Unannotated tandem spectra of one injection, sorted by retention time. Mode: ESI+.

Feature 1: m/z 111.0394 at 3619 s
Very strong (over 50%)	88.005
Strong (20 to 50%)	97.010
Medium (5 to 20%)	56.966	78.999	87.004
Weak (up to 5%)	60.045	77.999	79.018	83.061

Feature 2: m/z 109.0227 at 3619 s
Very strong (over 50%)	86.007
Strong (20 to 50%)	77.002
Medium (5 to 20%)	82.065	109.023
Weak (up to 5%)	65.993	67.055	67.996	70.942	74.998	81.070	87.004	88.953	89.008	95.012	98.014

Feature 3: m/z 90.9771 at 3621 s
Very strong (over 50%)	73.085
Medium (5 to 20%)	65.039	71.017

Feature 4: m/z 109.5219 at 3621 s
Very strong (over 50%)	77.999	87.004
Weak (up to 5%)	68.994	72.938	86.007	90.948	96.010

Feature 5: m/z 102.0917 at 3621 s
Very strong (over 50%)	56.965
Strong (20 to 50%)	70.013	79.018
Medium (5 to 20%)	61.008	88.023
Weak (up to 5%)	102.091

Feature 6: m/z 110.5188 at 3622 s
Very strong (over 50%)	77.999	87.004
Strong (20 to 50%)	88.005
Medium (5 to 20%)	72.938	78.999	97.010
Weak (up to 5%)	68.994	90.008	90.948	96.010	99.014

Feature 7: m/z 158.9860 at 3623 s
Very strong (over 50%)	76.933	117.960
Strong (20 to 50%)	58.961	90.977	97.992	116.002
Medium (5 to 20%)	56.965	72.081	94.944	115.047	117.997	118.967	134.012	135.970	136.008	139.018	158.986
Weak (up to 5%)	64.978	100.076	106.042	124.052	157.029

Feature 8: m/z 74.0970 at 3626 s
Very strong (over 50%)	74.097
Strong (20 to 50%)	56.050
Medium (5 to 20%)	57.034
Weak (up to 5%)	57.045

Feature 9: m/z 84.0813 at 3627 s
Very strong (over 50%)	84.081
Medium (5 to 20%)	56.050
Weak (up to 5%)	55.055	67.055	82.066

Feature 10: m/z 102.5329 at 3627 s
Very strong (over 50%)	56.965
Strong (20 to 50%)	70.013	79.018
Medium (5 to 20%)	61.008	88.023
Weak (up to 5%)	59.061	60.045	60.081	72.081

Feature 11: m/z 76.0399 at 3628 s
Very strong (over 50%)	58.066	76.040
Strong (20 to 50%)	59.037
Medium (5 to 20%)	58.029
Weak (up to 5%)	58.996

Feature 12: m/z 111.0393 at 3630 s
Very strong (over 50%)	88.005
Strong (20 to 50%)	97.010
Medium (5 to 20%)	56.965	78.999	87.004
Weak (up to 5%)	60.045	77.999	79.018

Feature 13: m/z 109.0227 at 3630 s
Very strong (over 50%)	77.002	86.007
Medium (5 to 20%)	82.065	98.014	109.022
Weak (up to 5%)	56.965	67.055	67.996	70.942	74.998	87.004	88.953	89.008	92.050	95.012

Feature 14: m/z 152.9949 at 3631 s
Very strong (over 50%)	70.942	111.968
Medium (5 to 20%)	56.965	83.050	88.953	89.002	129.979	152.995
Weak (up to 5%)	55.055	67.055	69.070	70.066	79.055	81.070	93.070	95.049	97.065	97.991	107.086	110.036	112.018	112.087	113.964

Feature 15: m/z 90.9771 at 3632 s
Very strong (over 50%)	73.084
Strong (20 to 50%)	65.039
Medium (5 to 20%)	60.919

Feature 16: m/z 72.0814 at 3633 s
Very strong (over 50%)	72.081
Strong (20 to 50%)	55.055
Medium (5 to 20%)	57.058
Weak (up to 5%)	53.039	55.019	56.050	70.066

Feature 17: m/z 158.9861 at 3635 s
Very strong (over 50%)	76.933	117.960
Strong (20 to 50%)	58.961	90.977	97.992	116.002
Medium (5 to 20%)	56.965	72.081	94.944	106.041	115.047	117.998	134.012	135.970	136.008	139.018	158.986
Weak (up to 5%)	100.076	113.964	118.967

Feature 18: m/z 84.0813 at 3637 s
Very strong (over 50%)	84.081
Strong (20 to 50%)	56.050
Weak (up to 5%)	55.055	57.054	67.055	82.066

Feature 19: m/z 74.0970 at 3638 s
Very strong (over 50%)	74.097
Strong (20 to 50%)	56.050
Medium (5 to 20%)	57.034
Weak (up to 5%)	57.045	70.066

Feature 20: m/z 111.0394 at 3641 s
Very strong (over 50%)	88.005
Strong (20 to 50%)	97.010
Medium (5 to 20%)	56.965	77.999	78.999	87.004
Weak (up to 5%)	60.045	79.018	83.061	99.013

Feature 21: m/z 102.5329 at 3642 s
Very strong (over 50%)	56.965
Strong (20 to 50%)	70.013	79.018
Medium (5 to 20%)	59.061	61.008
Weak (up to 5%)	60.081	74.097	84.081	88.023

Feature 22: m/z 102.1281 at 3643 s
Very strong (over 50%)	56.965
Strong (20 to 50%)	70.013	79.018
Medium (5 to 20%)	61.008	69.963	88.023	102.128

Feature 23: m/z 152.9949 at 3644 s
Very strong (over 50%)	70.942	111.968
Medium (5 to 20%)	56.965	83.050	88.953	89.002	129.979	152.995
Weak (up to 5%)	70.066	79.055	81.070	93.070	95.061	97.065	110.035	111.067	112.018	112.087	113.964

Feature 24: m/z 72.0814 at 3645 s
Very strong (over 50%)	72.081
Strong (20 to 50%)	55.055
Medium (5 to 20%)	57.058
Weak (up to 5%)	53.039	55.018	56.050	70.066

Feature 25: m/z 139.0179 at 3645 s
Very strong (over 50%)	56.965
Medium (5 to 20%)	97.992	121.039
Weak (up to 5%)	70.065	70.878	70.882	80.074	121.076	121.918

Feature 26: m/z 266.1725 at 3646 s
Very strong (over 50%)	266.172
Medium (5 to 20%)	56.965	243.052
Weak (up to 5%)	64.978	72.938	73.048	134.032	136.062	155.973	204.095	243.089	256.877

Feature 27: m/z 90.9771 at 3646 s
Very strong (over 50%)	73.084
Strong (20 to 50%)	65.039
Medium (5 to 20%)	71.069	74.056

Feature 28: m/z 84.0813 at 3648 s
Very strong (over 50%)	84.081
Strong (20 to 50%)	56.050
Weak (up to 5%)	55.055	67.055	82.066

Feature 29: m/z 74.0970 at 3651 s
Very strong (over 50%)	74.097
Strong (20 to 50%)	56.050
Medium (5 to 20%)	57.034
Weak (up to 5%)	57.045	70.066

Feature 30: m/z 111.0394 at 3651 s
Very strong (over 50%)	88.005
Medium (5 to 20%)	56.965	78.999	87.004	97.010
Weak (up to 5%)	60.045	77.999	79.018	83.061

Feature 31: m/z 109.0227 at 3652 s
Very strong (over 50%)	77.002	86.007
Medium (5 to 20%)	82.065	95.012	98.014	109.023
Weak (up to 5%)	56.965	67.055	67.935	67.996	70.942	74.998	88.953	89.009

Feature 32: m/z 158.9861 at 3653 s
Very strong (over 50%)	76.933	117.960
Strong (20 to 50%)	58.961	90.977	97.992	116.002
Medium (5 to 20%)	56.965	72.081	94.944	115.047	117.997	134.013	135.970	136.008	139.018	158.986
Weak (up to 5%)	100.076	106.042	118.967	157.028

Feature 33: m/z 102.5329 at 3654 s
Very strong (over 50%)	56.965
Strong (20 to 50%)	70.013	79.018
Medium (5 to 20%)	59.061	70.092	88.024
Weak (up to 5%)	60.081	61.008	70.088	74.097

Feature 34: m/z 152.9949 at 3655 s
Very strong (over 50%)	70.942	111.968
Medium (5 to 20%)	56.965	83.050	88.953	89.002	129.979	152.995
Weak (up to 5%)	55.055	69.070	70.066	79.055	81.070	93.070	97.065	97.991	107.086	109.047	110.036	110.071	112.018	112.087	113.963

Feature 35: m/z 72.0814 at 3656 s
Very strong (over 50%)	72.081
Strong (20 to 50%)	55.055
Medium (5 to 20%)	57.058
Weak (up to 5%)	53.039	55.019	56.050	70.066

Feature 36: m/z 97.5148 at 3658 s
Very strong (over 50%)	56.965
Medium (5 to 20%)	56.050	69.045	70.066
Weak (up to 5%)	57.045	80.013	80.050	81.045

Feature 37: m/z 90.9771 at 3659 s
Very strong (over 50%)	73.085
Medium (5 to 20%)	65.039	71.069

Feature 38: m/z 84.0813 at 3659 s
Very strong (over 50%)	84.081
Strong (20 to 50%)	56.050
Weak (up to 5%)	55.055	67.055

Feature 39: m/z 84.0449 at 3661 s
Very strong (over 50%)	56.050	84.045
Medium (5 to 20%)	55.055	67.055
Weak (up to 5%)	82.066

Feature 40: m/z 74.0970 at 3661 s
Very strong (over 50%)	56.050	74.097
Strong (20 to 50%)	57.034
Weak (up to 5%)	57.045	70.066

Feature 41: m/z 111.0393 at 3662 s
Very strong (over 50%)	88.005
Medium (5 to 20%)	77.999	78.999	87.004	97.010
Weak (up to 5%)	56.965	60.045	79.018	99.013

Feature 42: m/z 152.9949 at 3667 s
Very strong (over 50%)	70.942	111.968
Medium (5 to 20%)	56.965	83.049	88.953	89.002	129.979	152.995
Weak (up to 5%)	55.055	70.066	79.055	81.070	93.070	95.049	110.036	110.071	112.018	112.087	113.964

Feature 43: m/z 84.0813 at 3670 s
Very strong (over 50%)	84.081
Strong (20 to 50%)	56.050
Weak (up to 5%)	55.055	67.055

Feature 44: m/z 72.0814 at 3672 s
Very strong (over 50%)	72.081
Strong (20 to 50%)	55.055
Medium (5 to 20%)	57.058
Weak (up to 5%)	53.039	55.019	56.050	70.066

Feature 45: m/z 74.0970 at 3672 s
Very strong (over 50%)	74.097
Strong (20 to 50%)	56.050
Medium (5 to 20%)	57.034
Weak (up to 5%)	57.045	57.071

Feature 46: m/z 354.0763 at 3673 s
Very strong (over 50%)	132.987	354.076
Strong (20 to 50%)	104.992	244.078	336.065
Medium (5 to 20%)	62.982	72.081	104.008	146.019	172.034	216.025	226.067
Weak (up to 5%)	64.978	71.064	81.070	144.038	206.040	244.101

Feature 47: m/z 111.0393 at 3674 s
Very strong (over 50%)	88.005
Medium (5 to 20%)	56.965	78.999	87.004	97.010
Weak (up to 5%)	60.045	77.999	79.018	83.061	99.014

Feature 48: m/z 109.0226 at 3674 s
Very strong (over 50%)	86.007
Strong (20 to 50%)	77.002
Medium (5 to 20%)	82.065	109.022
Weak (up to 5%)	56.965	67.055	67.996	70.942	74.998	88.953	89.008	95.012	98.014

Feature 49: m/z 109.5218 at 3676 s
Very strong (over 50%)	77.999	87.004
Weak (up to 5%)	72.937	86.007	90.948	96.010

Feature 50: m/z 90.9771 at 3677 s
Very strong (over 50%)	73.085
Medium (5 to 20%)	65.039
Weak (up to 5%)	60.032	73.962

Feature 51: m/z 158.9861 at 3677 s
Very strong (over 50%)	76.933	117.960
Strong (20 to 50%)	58.961	90.977	97.992	116.002
Medium (5 to 20%)	56.965	72.081	94.944	106.042	115.047	117.998	134.012	135.970	136.008	139.018	158.986
Weak (up to 5%)	100.076	118.968

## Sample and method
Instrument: Q Exactive Plus
Run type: blank
Method: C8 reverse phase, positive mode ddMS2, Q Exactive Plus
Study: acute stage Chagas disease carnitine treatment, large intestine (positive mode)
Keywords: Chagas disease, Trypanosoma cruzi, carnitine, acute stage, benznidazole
